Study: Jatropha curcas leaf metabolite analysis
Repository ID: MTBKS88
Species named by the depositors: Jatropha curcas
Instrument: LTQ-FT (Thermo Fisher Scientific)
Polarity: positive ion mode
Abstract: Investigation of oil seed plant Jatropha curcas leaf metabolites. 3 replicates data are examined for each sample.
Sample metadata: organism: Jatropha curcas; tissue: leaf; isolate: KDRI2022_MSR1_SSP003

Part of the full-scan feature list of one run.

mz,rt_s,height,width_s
471.090,1693,2.3e5,16
919.192,1693,1.5e5,12
235.181,1693,9.2e4,6
468.082,1693,7.5e4,10
471.075,1693,3.3e4,16
450.107,1693,2.9e4,17
449.108,1694,8.4e5,10
449.094,1694,1.5e5,12
533.060,1694,3.5e4,17
935.156,1694,3.3e4,10
471.084,1694,3.2e4,12
919.136,1694,3.1e4,10
285.058,1694,3.1e4,10
919.171,1694,3.1e4,12
224.551,1694,3.0e4,10
692.132,1694,3.0e4,9
309.998,1705,4.1e4,16
376.039,1707,1.5e5,7
376.038,1717,1.8e5,39
235.181,1717,1.0e5,27
380.032,1717,5.4e4,32
449.108,1724,7.0e5,14
449.095,1724,1.4e5,14
449.104,1724,1.0e5,12
919.192,1724,6.9e4,9
533.061,1724,6.5e4,14
897.210,1724,4.3e4,11
224.550,1724,2.7e4,11
309.998,1726,4.7e4,32
376.038,1732,1.9e5,17
235.181,1732,1.0e5,5
378.025,1740,3.2e4,54
376.038,1742,2.0e5,7
609.281,1744,3.5e5,171
810.918,1744,1.4e5,31
380.032,1744,6.5e4,12
811.420,1744,6.3e4,43
309.998,1744,4.6e4,25
235.181,1747,1.0e5,12
380.032,1752,4.6e4,20
